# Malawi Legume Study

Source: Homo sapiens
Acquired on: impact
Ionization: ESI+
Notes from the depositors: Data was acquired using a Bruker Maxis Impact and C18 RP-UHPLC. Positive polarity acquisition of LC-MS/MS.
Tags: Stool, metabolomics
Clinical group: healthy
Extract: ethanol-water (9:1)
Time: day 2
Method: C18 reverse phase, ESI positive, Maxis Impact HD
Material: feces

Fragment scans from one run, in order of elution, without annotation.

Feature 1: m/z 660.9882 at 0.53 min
m/z: 129.0543,138.0541,210.0594,344.0049,365.1298,524.0453,550.1771,602.0379,640.9963,660.9905
int: 43.6,90.9,60.0,43.6,72.7,67.3,43.6,45.5,78.2,100.0

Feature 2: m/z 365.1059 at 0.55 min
m/z: 156.8936,169.0003,188.0686,209.0387,237.1177,320.9781,339.0140,348.0701,357.1629,365.1061
int: 6.6,6.9,8.7,8.7,9.6,6.9,7.5,11.7,9.3,100.0

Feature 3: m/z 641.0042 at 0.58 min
m/z: 138.0546,206.9598,286.9197,300.0463,311.9512,333.9902,511.1479,582.0226,602.0232,640.9989
int: 38.2,37.3,28.4,27.4,46.1,31.4,27.4,51.0,43.1,100.0

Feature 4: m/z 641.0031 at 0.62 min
m/z: 125.9909,138.0512,246.9965,261.0244,365.8765,414.9639,447.1899,582.0036,602.0275,641.0061
int: 14.6,14.6,17.2,20.2,14.6,15.1,17.7,17.2,52.0,100.0

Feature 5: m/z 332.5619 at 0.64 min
m/z: 105.0319,119.0352,123.0537,126.0767,136.0210,136.0616,148.0513,149.0589,165.9659,315.1291
int: 10.1,4.1,73.6,5.8,4.3,61.4,4.6,100.0,5.3,4.5

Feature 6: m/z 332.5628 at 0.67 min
m/z: 123.0551,124.0601,130.0844,136.0640,149.0400,149.0602,150.0646,217.1179,250.1037,276.9465
int: 47.1,10.9,5.7,52.6,16.7,100.0,19.8,8.1,8.1,6.4

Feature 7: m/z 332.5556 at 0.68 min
m/z: 97.0232,98.0326,105.0353,123.0542,136.0629,149.0604,150.0632,165.0605,232.0753,313.0624
int: 8.6,5.4,8.0,31.2,32.5,100.0,11.1,5.5,6.7,6.3

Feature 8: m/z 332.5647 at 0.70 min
m/z: 110.0689,123.0546,136.0608,149.0599,150.0633,169.0469,175.1189,201.1259,220.8956,261.9169
int: 6.4,32.7,40.1,100.0,6.8,6.6,6.2,7.0,6.4,6.0

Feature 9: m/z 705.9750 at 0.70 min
m/z: 86.0975,136.0570,236.9556,426.9848,517.9991,602.0206,622.0137,644.0057,645.0103,685.9754
int: 9.7,9.9,9.9,8.2,9.4,35.8,16.2,100.0,9.1,8.8

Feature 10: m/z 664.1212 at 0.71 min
m/z: 136.0616,348.0738,353.0958,428.0361,475.9813,540.0080,542.0676,621.9458,622.0324,664.1157
int: 34.2,14.4,10.1,21.0,7.4,11.0,12.6,9.0,100.0,11.3

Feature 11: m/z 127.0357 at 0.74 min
m/z: 84.0439,84.9591,102.9426,109.0275,120.9897,127.0381
int: 5.0,35.4,3.7,4.2,6.0,100.0

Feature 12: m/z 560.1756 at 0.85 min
m/z: 122.0953,189.0110,201.9609,202.0523,203.0516,220.0586,304.9881,381.1144,388.1207,549.6614
int: 19.9,12.9,10.2,100.0,15.1,28.8,8.4,20.2,9.7,7.6

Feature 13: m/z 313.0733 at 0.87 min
m/z: 105.0350,133.1015,136.0638,143.0273,149.0226,149.0587,150.0647,235.0418,239.0240,309.0560
int: 10.5,6.9,6.5,9.1,13.5,100.0,8.7,6.5,6.7,6.1

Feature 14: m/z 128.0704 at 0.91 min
m/z: 86.0477,118.9664,128.0674
int: 28.9,25.6,100.0

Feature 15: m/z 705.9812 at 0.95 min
m/z: 88.1050,242.0420,328.9862,481.9219,572.0422,602.0403,622.0405,644.0085,645.0026,705.9799
int: 6.5,6.5,7.1,6.5,7.9,12.4,7.3,100.0,13.2,41.2

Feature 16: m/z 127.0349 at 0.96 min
m/z: 84.0424,84.9602,102.9688,127.0376
int: 4.9,36.4,4.1,100.0

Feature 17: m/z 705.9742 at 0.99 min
m/z: 84.9582,456.9933,597.9770,602.0222,617.0694,622.0231,641.1904,644.0081,644.9260,705.9777
int: 9.4,10.1,14.5,31.9,10.6,9.4,8.7,100.0,8.5,59.4

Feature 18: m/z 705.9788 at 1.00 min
m/z: 333.9511,456.0074,582.0128,602.0209,622.0280,643.9458,644.0146,644.9449,645.0096,705.9745
int: 7.3,6.8,10.7,15.6,9.6,6.5,100.0,7.6,11.7,60.8

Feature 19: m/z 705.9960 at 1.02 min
m/z: 84.0791,189.0069,356.9355,497.4290,549.9644,592.4846,602.0163,623.0377,644.0127,645.0079
int: 10.9,9.0,8.5,8.3,8.5,9.5,16.8,10.5,100.0,13.6

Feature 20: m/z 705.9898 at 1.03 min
m/z: 86.9057,433.9168,455.9860,582.0383,602.0134,602.9996,622.0272,643.8289,644.0096,645.0130
int: 6.8,6.1,7.6,6.9,16.4,7.6,7.4,8.6,100.0,11.0

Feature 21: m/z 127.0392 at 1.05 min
m/z: 84.0464,84.9616,85.9653,102.9704,110.9728,120.9807,127.0389
int: 7.4,60.5,7.4,7.6,4.3,4.8,100.0

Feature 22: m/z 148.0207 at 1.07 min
m/z: 75.0264,79.0176,88.9500,105.0327,109.0323,114.0938,124.0176,130.0103,134.0401,142.0260
int: 66.7,54.9,54.9,100.0,52.9,62.7,72.6,68.6,64.7,45.1

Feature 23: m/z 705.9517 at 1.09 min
m/z: 204.0920,508.9499,513.1627,581.9937,583.0293,598.9641,602.0220,644.0081,645.0156,678.0070
int: 6.8,6.2,7.6,6.2,8.1,7.8,15.7,100.0,20.4,8.7

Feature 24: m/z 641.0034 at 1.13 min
m/z: 169.9659,248.9135,540.0093,561.9330,562.0126,590.2028,601.0588,602.0168,603.0256,640.9991
int: 9.8,12.4,10.1,9.8,16.7,11.8,13.4,37.6,18.6,100.0

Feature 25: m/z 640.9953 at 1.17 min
m/z: 163.0025,189.9661,431.8719,449.9394,477.9953,497.9967,518.0103,582.0114,602.0217,640.9996
int: 18.7,19.3,21.1,18.7,20.5,17.0,43.3,29.2,91.2,100.0

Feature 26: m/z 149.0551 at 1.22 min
m/z: 104.0201,105.0312,106.9588,116.0179,117.0126,122.0176,130.0065,130.9601,135.0413,145.9729
int: 64.9,100.0,91.9,62.2,64.9,73.0,54.1,81.1,94.6,81.1

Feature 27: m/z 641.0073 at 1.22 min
m/z: 266.9305,314.0261,393.9505,415.9732,517.9902,540.0436,582.0260,601.9476,602.0255,641.0046
int: 11.8,14.0,12.2,14.4,12.2,19.2,17.3,17.3,75.6,100.0

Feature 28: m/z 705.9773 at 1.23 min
m/z: 162.9953,215.9646,579.1052,582.0201,602.0276,622.0301,644.0123,645.0109,645.9778,705.9800
int: 6.1,6.1,6.1,11.4,15.8,9.5,100.0,18.5,6.3,34.5

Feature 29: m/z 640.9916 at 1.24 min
m/z: 274.9252,402.4694,477.9947,518.0084,533.5948,543.9257,562.0148,582.0114,602.0229,637.9696
int: 15.8,15.4,26.7,16.7,12.2,15.4,24.4,25.3,100.0,29.9

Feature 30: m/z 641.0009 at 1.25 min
m/z: 247.0197,272.9277,311.9487,538.0228,540.7649,597.9385,602.0221,603.0052,637.9471,641.0009
int: 4.8,4.7,4.7,4.7,4.5,5.7,23.1,5.3,5.0,100.0

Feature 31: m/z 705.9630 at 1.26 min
m/z: 162.0465,240.9123,325.9796,373.4406,427.9215,562.0116,569.1211,602.0146,644.0101,645.0159
int: 6.6,6.3,8.8,7.9,7.0,7.7,7.0,21.8,100.0,11.6

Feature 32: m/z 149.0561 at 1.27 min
m/z: 104.0087,105.0338,122.0209,128.0170,149.0586
int: 4.8,23.6,13.0,5.7,100.0

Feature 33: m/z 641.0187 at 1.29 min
m/z: 205.0794,291.9437,338.3976,351.9675,500.9215,518.0089,562.0142,583.0485,602.0187,630.9929
int: 16.1,14.3,14.7,23.0,18.9,24.4,21.2,15.7,100.0,19.8

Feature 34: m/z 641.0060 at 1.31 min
m/z: 245.9371,248.9434,287.9567,309.9588,394.9671,455.9946,542.0037,601.9796,602.0167,640.9980
int: 14.8,14.8,23.3,21.6,16.5,16.9,23.3,28.4,72.9,100.0

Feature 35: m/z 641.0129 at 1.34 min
m/z: 170.9636,245.9389,247.9376,393.9666,455.9905,518.0097,547.4880,582.0361,602.0181,641.0061
int: 7.7,7.4,10.7,8.4,9.4,8.2,7.7,7.7,38.3,100.0

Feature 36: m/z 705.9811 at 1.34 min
m/z: 138.0566,415.9689,480.9484,490.4209,541.9946,582.0172,602.0260,644.0105,645.0127,705.9771
int: 6.4,7.0,6.6,6.2,7.2,6.4,22.3,100.0,12.4,63.1

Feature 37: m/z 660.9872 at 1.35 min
m/z: 429.0421,483.4671,496.2225,510.8318,540.0009,602.0132,616.4986,622.0377,641.0025,650.0123
int: 31.6,30.6,39.8,36.7,30.6,72.4,32.6,100.0,31.6,78.6

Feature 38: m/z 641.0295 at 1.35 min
m/z: 212.9310,466.7793,498.2476,501.9370,575.5419,582.0389,602.0246,603.0273,622.0016,638.0046
int: 18.5,17.1,16.6,16.6,16.6,29.8,100.0,15.6,22.4,23.9

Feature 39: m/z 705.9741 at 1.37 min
m/z: 250.8628,311.9560,483.3328,519.9235,602.0286,621.9485,622.0324,644.0095,645.0162,705.9790
int: 6.8,7.9,8.8,7.0,15.6,7.5,19.2,100.0,16.7,58.6

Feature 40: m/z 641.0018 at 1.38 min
m/z: 252.7780,269.9350,350.0146,444.0025,582.0049,602.0139,617.9777,622.0317,628.8327,641.0082
int: 7.8,8.1,11.0,6.8,12.2,45.0,7.6,9.3,7.8,100.0

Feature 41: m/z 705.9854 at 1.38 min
m/z: 139.0613,455.9863,459.9076,498.4184,602.0209,603.0199,644.0117,645.0183,651.9211,705.9801
int: 5.6,6.2,6.0,7.5,18.1,10.4,100.0,10.0,7.7,37.6

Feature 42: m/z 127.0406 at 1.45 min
m/z: 84.9586,88.0188,102.9712,108.0453,114.0245,120.9828,123.0310,125.0305,127.0385
int: 33.9,9.2,12.8,9.4,8.4,5.9,5.2,5.0,100.0

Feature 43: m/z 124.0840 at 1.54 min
m/z: 102.9687,124.0848
int: 4.6,100.0

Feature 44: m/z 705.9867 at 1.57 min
m/z: 112.9898,238.9575,433.1209,528.9358,602.0222,644.0109,644.9962,645.0303,685.9951,705.9766
int: 8.6,7.5,9.1,7.3,14.0,100.0,20.8,25.2,8.3,31.4

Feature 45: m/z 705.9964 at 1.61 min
m/z: 535.3149,582.0200,602.0221,622.0250,624.0681,644.0081,644.0981,645.0115,646.0131,676.7889
int: 4.3,5.1,6.1,6.9,4.2,100.0,5.9,13.8,7.5,5.1

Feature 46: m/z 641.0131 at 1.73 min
m/z: 251.9622,305.1776,429.1982,518.0020,537.9489,602.0181,602.1074,622.0292,637.9711,638.0294
int: 30.5,31.4,32.4,44.8,32.4,100.0,31.4,36.2,34.3,38.1

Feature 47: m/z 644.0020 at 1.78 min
m/z: 330.9492,372.8747,455.9834,602.0239,603.0249,617.9731,641.0031,641.5006,642.0049,644.0099
int: 1.8,1.7,1.7,8.3,2.5,1.8,20.6,6.4,4.5,100.0

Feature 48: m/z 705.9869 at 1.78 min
m/z: 289.9072,359.2154,538.0277,602.0282,622.0296,644.0122,644.9887,645.0211,685.9852,705.9866
int: 6.9,10.1,7.1,21.7,14.3,100.0,8.9,7.4,8.9,40.4

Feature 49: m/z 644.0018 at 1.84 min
m/z: 212.9187,562.0034,602.0140,640.9429,640.9995,641.2794,641.5087,641.7562,642.0011,644.0107
int: 2.0,1.8,5.9,1.5,13.0,1.4,6.1,1.5,1.5,100.0

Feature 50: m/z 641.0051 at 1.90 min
m/z: 314.9297,316.9418,415.9721,455.9951,582.0281,601.9636,602.0185,603.0296,604.0262,641.0061
int: 12.2,12.2,17.2,11.3,13.2,12.9,90.7,13.6,13.6,100.0

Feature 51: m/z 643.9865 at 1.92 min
m/z: 138.0587,455.9828,541.9540,542.0015,562.0181,602.0240,639.2272,641.0089,641.5064,641.9850
int: 19.6,24.4,14.3,13.5,15.8,47.0,14.3,100.0,42.5,18.8

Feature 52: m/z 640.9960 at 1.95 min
m/z: 243.9421,373.9572,452.1960,520.0070,540.0059,562.0037,582.0149,602.0147,638.7354,641.0051
int: 15.3,14.2,11.0,10.8,11.3,12.7,20.1,100.0,11.9,91.5

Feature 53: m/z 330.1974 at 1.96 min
m/z: 105.0341,149.0583,156.0753,169.1327,183.1492,195.1093,211.1414,269.1780,274.1558,330.1973
int: 16.9,100.0,52.9,12.9,37.6,12.9,19.0,12.9,26.1,45.4

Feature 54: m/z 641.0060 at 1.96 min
m/z: 249.0473,276.9814,288.9399,352.9424,444.4175,518.0013,563.5826,602.0229,623.0150,641.0028
int: 23.0,23.6,19.9,26.7,23.0,31.7,25.5,100.0,23.0,95.0

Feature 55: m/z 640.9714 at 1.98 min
m/z: 94.9645,331.9473,332.9434,393.9704,518.0066,579.9386,582.0296,602.0191,603.0203,622.0163
int: 20.0,20.0,24.4,20.0,16.1,17.2,18.3,100.0,38.9,20.6

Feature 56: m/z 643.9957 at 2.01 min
m/z: 259.0871,296.0003,393.9781,490.0207,518.0040,582.0144,602.0205,641.0002,641.5089,642.0688
int: 11.1,12.7,13.4,9.2,10.4,9.7,33.0,100.0,9.9,9.4

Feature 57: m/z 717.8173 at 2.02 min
m/z: 138.0535,168.0646,186.0780,204.0860,230.1125,366.1346,367.1406,439.2661,622.0355,704.3558
int: 45.2,46.6,20.0,100.0,17.2,57.0,21.3,9.9,12.3,20.3

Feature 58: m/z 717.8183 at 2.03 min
m/z: 100.1130,138.0548,168.0628,186.0755,204.0887,366.1371,367.1457,461.2342,622.0250,704.3641
int: 15.8,65.0,65.0,24.1,100.0,86.8,26.4,16.9,24.6,21.8

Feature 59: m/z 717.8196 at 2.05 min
m/z: 126.0550,138.0535,168.0658,186.0741,204.0865,233.1289,366.1380,367.1424,622.0221,704.3637
int: 37.0,100.0,78.7,17.2,77.2,23.4,99.4,16.2,25.9,23.8

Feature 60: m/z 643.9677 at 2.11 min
m/z: 204.0878,328.0240,583.0247,601.9033,601.9818,602.0217,641.0013,641.1529,641.5155,641.9995
int: 19.1,14.3,13.2,17.6,14.7,84.6,100.0,27.5,28.6,16.5

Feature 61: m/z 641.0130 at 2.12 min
m/z: 126.0525,129.1057,185.9451,394.8167,451.6571,455.9536,549.9210,562.0109,602.0282,641.0076
int: 5.8,6.2,5.8,7.1,6.0,6.4,5.8,7.8,28.8,100.0

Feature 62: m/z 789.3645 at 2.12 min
m/z: 138.0523,167.0420,168.0376,168.0665,204.0850,366.1365,391.3971,556.7495,622.0267,644.0168
int: 21.0,20.7,100.0,14.5,17.2,27.6,13.1,12.1,28.6,15.5

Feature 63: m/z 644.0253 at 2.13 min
m/z: 437.1454,541.9964,582.0115,602.0234,619.9640,622.0499,641.0022,641.0553,641.5010,641.9968
int: 10.1,12.3,12.0,64.1,9.9,10.1,100.0,12.3,48.2,31.1

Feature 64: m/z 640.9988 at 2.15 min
m/z: 138.0554,161.9889,380.1543,393.9851,558.2827,563.0278,565.6820,582.0161,602.0162,641.0001
int: 13.8,8.1,6.8,7.4,7.4,8.8,7.9,11.2,38.3,100.0

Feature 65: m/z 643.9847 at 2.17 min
m/z: 289.1950,290.9274,314.9096,320.0569,331.9437,602.0194,603.0165,637.9849,641.0020,641.5084
int: 11.6,11.6,12.0,11.3,14.8,64.5,16.6,14.8,100.0,30.6

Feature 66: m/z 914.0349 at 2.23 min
m/z: 168.0627,183.9551,204.0846,271.0403,283.1031,293.0153,294.0174,328.9439,644.0013,672.8322
int: 18.7,11.5,16.0,11.8,10.0,100.0,23.0,9.7,13.3,10.6

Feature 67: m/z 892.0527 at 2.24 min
m/z: 138.0546,156.0084,271.0308,272.0413,558.0190,621.9666,622.0283,623.0393
int: 4.8,15.8,32.5,5.6,4.3,4.2,100.0,7.7

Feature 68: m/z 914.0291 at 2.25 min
m/z: 204.0891,293.0154,294.0175,295.0254,575.8626,622.0292,623.9908,802.9929,807.9940,900.3690
int: 24.7,100.0,27.4,17.8,12.3,18.5,11.3,12.7,11.6,12.0

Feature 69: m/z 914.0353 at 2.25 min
m/z: 271.0286,293.0118,295.0073,295.0338,312.0187,366.1491,559.9667,622.0228,644.0090,735.6471
int: 9.7,100.0,17.5,9.7,8.1,7.1,7.1,8.1,17.5,7.1

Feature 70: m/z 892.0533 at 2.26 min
m/z: 156.0123,171.0300,204.0849,247.9294,271.0315,272.0401,475.9864,540.0019,622.0274,623.0377
int: 11.6,4.3,8.1,4.4,48.3,4.3,8.3,10.7,100.0,18.2

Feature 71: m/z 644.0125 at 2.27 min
m/z: 309.9770,415.9723,442.9237,540.0140,562.0041,582.0294,602.0178,641.0062,642.0048,644.0108
int: 5.2,5.2,4.4,5.1,4.5,6.4,19.1,23.4,5.0,100.0

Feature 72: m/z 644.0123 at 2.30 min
m/z: 137.9997,168.0685,205.0930,248.9137,602.0308,603.0207,617.9691,641.0062,641.5102,644.0121
int: 2.1,3.4,2.0,2.2,6.0,3.3,2.3,21.0,9.2,100.0

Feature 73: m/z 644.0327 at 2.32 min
m/z: 126.0546,138.0523,169.0418,317.9512,518.0112,540.0222,602.0234,621.9950,641.0013,641.4938
int: 28.5,23.8,22.7,21.5,26.7,23.2,100.0,23.8,82.5,25.0

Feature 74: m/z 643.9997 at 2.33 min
m/z: 138.0520,168.0764,366.1375,434.8771,563.2380,599.9664,602.0213,603.0108,641.0042,641.5018
int: 23.4,19.0,21.7,20.6,18.5,20.6,72.8,21.2,100.0,28.8

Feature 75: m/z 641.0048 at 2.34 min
m/z: 126.0564,204.0867,247.9272,311.9502,314.1539,373.9525,562.0264,582.0132,602.0275,640.9993
int: 16.6,17.0,18.3,17.9,13.6,25.5,20.0,34.0,96.6,100.0

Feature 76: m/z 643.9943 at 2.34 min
m/z: 138.0536,204.0869,517.9643,523.5914,582.0176,602.0248,637.9783,640.8784,641.0012,641.5107
int: 20.5,12.3,12.6,12.6,22.7,67.2,22.1,17.0,100.0,60.6

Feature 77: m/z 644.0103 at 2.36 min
m/z: 136.0614,528.3964,582.0125,602.0197,603.0231,641.0022,641.5101,641.6940,642.0083,644.0104
int: 3.6,2.7,4.7,11.5,3.7,24.6,7.9,4.2,4.8,100.0

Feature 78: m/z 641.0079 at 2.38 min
m/z: 138.0516,186.0857,327.9580,477.6678,518.0043,582.0150,583.0144,602.0208,637.9788,641.0047
int: 13.3,11.5,11.8,15.5,13.3,17.9,12.4,100.0,12.1,80.6

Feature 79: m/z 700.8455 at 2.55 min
m/z: 138.0550,139.0544,168.0664,186.0785,199.1065,204.0855,366.1413,367.1465,444.2441,644.0102
int: 83.3,21.3,35.3,25.2,29.8,68.8,100.0,32.0,63.0,39.5

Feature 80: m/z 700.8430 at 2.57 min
m/z: 126.0560,138.0540,168.0641,186.0777,199.1057,204.0884,366.1387,444.2470,644.0139,670.4080
int: 25.6,71.2,58.2,27.6,25.3,73.0,100.0,33.6,56.0,43.1

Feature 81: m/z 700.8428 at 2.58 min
m/z: 138.0544,168.0637,186.0737,204.0835,205.0885,366.1364,367.1363,444.2458,644.0071,670.4014
int: 92.5,19.5,32.5,66.0,14.6,100.0,19.2,46.2,79.0,16.1

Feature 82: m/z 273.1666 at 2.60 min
m/z: 138.0535,153.0140,156.0101,208.0863,221.9023,226.1102,233.0309,249.0603,266.8709,273.1673
int: 7.0,7.0,7.3,7.0,18.2,16.9,7.3,6.6,7.0,100.0

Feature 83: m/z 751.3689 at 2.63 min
m/z: 126.0537,138.0536,168.0657,186.0747,204.0865,366.1378,367.1439,545.2920,546.3000,670.3386
int: 9.2,37.2,42.7,10.9,65.9,100.0,8.9,17.6,13.6,8.6

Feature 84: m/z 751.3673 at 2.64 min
m/z: 126.0549,138.0543,168.0647,181.0996,186.0758,204.0870,366.1398,367.1447,545.2944,751.3654
int: 7.1,50.0,35.9,7.2,14.5,51.1,100.0,12.2,28.9,10.0

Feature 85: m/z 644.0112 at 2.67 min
m/z: 248.9166,255.1854,268.9846,288.9176,539.9976,602.0303,640.8281,641.0084,641.5242,644.0107
int: 2.5,2.5,2.3,2.0,2.5,5.9,2.2,13.2,4.6,100.0

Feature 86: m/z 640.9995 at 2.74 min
m/z: 185.1342,194.9954,254.9191,330.0891,528.2970,531.9003,602.0287,607.8077,622.0428,641.0082
int: 13.5,15.2,16.9,18.6,13.1,13.1,54.8,13.5,16.5,100.0

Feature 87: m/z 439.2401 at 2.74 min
m/z: 147.0440,204.1011,238.0974,292.2034,293.2052,317.1584,337.2073,367.1339,421.3528,439.2455
int: 100.0,73.2,10.7,79.9,12.1,10.4,13.4,10.7,13.8,43.6

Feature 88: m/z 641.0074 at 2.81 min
m/z: 285.9507,329.1669,351.9888,551.4868,602.0250,603.0123,617.9617,636.3048,637.9868,641.0042
int: 17.8,13.9,16.4,12.9,42.5,12.2,18.8,12.2,11.8,100.0

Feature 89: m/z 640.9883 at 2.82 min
m/z: 147.9597,276.1281,301.1193,393.9734,455.9866,517.9951,540.0094,602.0191,603.0111,617.9658
int: 18.7,13.9,15.4,18.7,14.4,25.5,20.7,100.0,18.7,22.6

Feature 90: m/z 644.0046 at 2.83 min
m/z: 264.9656,274.9353,339.2244,418.9422,582.0252,583.8244,602.0217,603.0341,641.0038,644.0123
int: 5.7,7.8,6.6,5.7,11.1,10.1,39.2,5.9,34.4,100.0

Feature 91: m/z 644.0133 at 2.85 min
m/z: 263.9301,308.0032,353.9211,393.9796,602.0273,622.0185,638.3793,641.0154,641.4974,644.0101
int: 3.7,2.9,2.8,2.8,16.3,4.1,2.8,11.1,5.6,100.0

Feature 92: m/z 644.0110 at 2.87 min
m/z: 337.1110,352.9357,366.9025,413.0131,542.0068,602.0268,603.0146,622.0216,641.0128,644.0082
int: 8.2,5.4,4.5,4.5,4.4,33.2,5.8,6.2,24.7,100.0

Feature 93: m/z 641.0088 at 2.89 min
m/z: 132.0760,247.9343,267.9438,286.9344,288.1182,540.0094,561.9935,602.0243,637.9895,641.0009
int: 13.7,8.5,8.0,8.5,11.9,16.5,8.8,48.8,10.3,100.0

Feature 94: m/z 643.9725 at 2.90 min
m/z: 254.9288,544.9002,582.0137,602.0251,604.0280,622.0207,641.0040,641.4877,641.5191,642.0058
int: 15.7,12.0,24.8,69.6,12.4,17.1,100.0,13.4,27.1,15.4

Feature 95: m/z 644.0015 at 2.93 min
m/z: 460.1890,475.9920,542.0213,582.0162,587.6412,602.0222,622.0391,640.9490,640.9976,641.4958
int: 13.9,13.6,18.2,13.9,15.9,64.3,22.1,20.2,100.0,49.6

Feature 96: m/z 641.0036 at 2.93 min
m/z: 167.0926,245.9387,274.0982,378.9579,518.0070,556.6104,582.0144,602.0253,622.0272,641.0007
int: 20.5,17.4,14.7,14.3,17.4,14.3,19.2,100.0,16.1,81.2

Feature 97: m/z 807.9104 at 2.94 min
m/z: 126.0539,138.0529,168.0667,186.0739,204.0855,366.1387,367.1424,658.3799,659.3837,727.3831
int: 11.8,46.3,66.9,30.2,77.1,100.0,23.0,31.2,14.0,11.3

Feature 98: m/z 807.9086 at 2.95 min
m/z: 126.0523,138.0543,144.0647,168.0652,204.0832,366.1408,644.0207,659.3752,726.8937,727.3814
int: 11.8,66.1,18.9,25.1,68.7,100.0,15.0,17.0,12.9,13.1

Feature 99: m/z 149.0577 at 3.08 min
m/z: 105.0320,122.0187,126.9975,132.0026,147.0824,149.0599
int: 18.0,5.8,7.2,11.1,7.4,100.0

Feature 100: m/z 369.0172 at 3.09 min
m/z: 243.9369,244.9256,246.9104,328.0061,331.9589,339.0048,340.6868,348.6914,349.0086,360.0115
int: 51.2,59.5,50.0,53.6,48.8,79.8,50.0,67.9,100.0,76.2

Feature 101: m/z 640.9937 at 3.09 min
m/z: 219.1103,245.9387,246.0069,282.9615,352.0314,514.1888,559.4136,582.1633,602.0247,622.0247
int: 25.0,41.1,30.4,27.7,25.9,34.8,33.0,25.9,100.0,68.8

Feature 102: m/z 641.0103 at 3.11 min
m/z: 314.0662,326.0754,377.1138,393.9740,478.1900,522.0121,582.0134,602.0166,603.0104,641.0054
int: 18.3,19.3,16.3,16.8,22.8,20.8,20.8,44.1,21.8,100.0

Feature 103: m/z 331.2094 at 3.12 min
m/z: 104.9746,105.0350,116.0693,149.0604,150.0659,279.0249,302.3156,323.6629,329.1826,331.2054
int: 7.3,7.0,7.3,100.0,12.2,7.3,7.5,8.2,9.6,66.7

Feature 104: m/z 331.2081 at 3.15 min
m/z: 140.0665,146.9722,149.0600,150.0630,313.1232,325.1337,328.6810,329.1321,329.1913,331.2079
int: 4.8,5.8,59.0,4.5,3.9,3.8,3.6,4.9,16.3,100.0

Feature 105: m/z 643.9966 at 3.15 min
m/z: 393.9718,394.9903,435.9859,490.0220,539.9899,582.0266,602.0214,622.1003,641.0067,641.5056
int: 16.0,21.9,17.4,17.8,17.4,25.1,61.2,15.5,100.0,57.6

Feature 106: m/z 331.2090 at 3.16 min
m/z: 105.0333,149.0596,150.0634,242.9932,259.9852,263.1160,326.9025,329.1428,329.1919,331.2082
int: 3.2,30.4,4.3,2.5,2.2,2.4,2.4,5.4,12.5,100.0

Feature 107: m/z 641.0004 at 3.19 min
m/z: 246.9913,256.1247,310.0823,463.0907,471.9900,562.0006,582.0115,602.0199,622.0508,641.0070
int: 23.1,25.4,32.8,26.9,23.1,28.4,33.6,89.6,30.6,100.0

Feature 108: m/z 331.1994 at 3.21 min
m/z: 105.0287,149.0595,150.0589,193.9121,223.1182,263.0584,291.0681,301.1187,303.0702,329.1883
int: 11.9,100.0,5.5,6.7,5.3,5.0,4.8,8.5,6.9,20.4

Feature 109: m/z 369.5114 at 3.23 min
m/z: 185.9396,186.1109,195.0841,241.0314,243.9385,247.9351,288.7080,289.9473,339.0081,349.0088
int: 74.6,61.0,67.8,67.8,91.5,84.8,59.3,61.0,100.0,81.3

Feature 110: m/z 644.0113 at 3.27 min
m/z: 290.9999,324.1101,335.0594,510.7160,602.0181,603.0306,641.0045,641.4983,642.0221,644.0090
int: 3.3,2.9,2.8,3.3,7.3,5.9,25.5,8.2,2.8,100.0

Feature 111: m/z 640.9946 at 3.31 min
m/z: 207.1413,285.1207,305.0295,371.9765,438.8970,503.3268,540.0130,546.1031,602.0223,617.9575
int: 26.6,23.0,25.2,23.0,28.8,24.5,35.3,23.0,100.0,25.2

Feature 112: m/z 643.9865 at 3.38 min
m/z: 228.8419,365.1458,487.0019,497.9946,521.2140,602.0225,622.0396,641.0063,641.5074,642.1534
int: 19.8,21.6,23.4,22.2,29.6,78.4,18.5,100.0,22.8,19.8

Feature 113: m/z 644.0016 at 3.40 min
m/z: 311.0031,334.0244,464.9286,518.0077,582.4671,602.0269,641.0075,641.2336,641.5046,644.0093
int: 2.8,2.7,3.0,4.2,3.0,7.3,27.3,2.8,8.6,100.0

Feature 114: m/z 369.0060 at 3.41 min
m/z: 136.9229,245.9409,247.0874,247.9296,255.2238,275.9526,285.0765,339.7029,350.0101,367.1853
int: 76.3,59.3,61.0,94.9,57.6,62.7,100.0,54.2,84.8,69.5

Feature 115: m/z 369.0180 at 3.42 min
m/z: 250.2207,253.0963,265.0066,296.0011,306.9920,328.7409,334.0667,348.0034,348.9985,360.0106
int: 29.5,26.2,34.4,25.4,26.2,27.1,26.2,43.4,100.0,79.5

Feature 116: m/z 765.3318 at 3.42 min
m/z: 343.1696,519.1486,519.1975,520.1920,521.1971,641.2595,642.2510,662.9661,763.3035,765.3273
int: 7.9,9.5,100.0,29.6,10.8,8.5,7.1,8.3,13.6,29.2

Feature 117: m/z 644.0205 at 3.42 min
m/z: 125.9986,212.9816,222.1000,379.8088,512.8427,544.8207,602.0167,641.0085,641.5052,641.9980
int: 43.2,55.6,45.7,44.4,49.4,49.4,59.2,100.0,82.7,91.3

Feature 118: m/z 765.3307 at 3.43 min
m/z: 264.1416,343.1620,344.1710,502.1951,519.1947,520.2025,622.0270,640.2615,763.3148,765.3323
int: 8.9,14.7,8.3,9.8,100.0,28.5,9.3,8.7,56.3,84.1
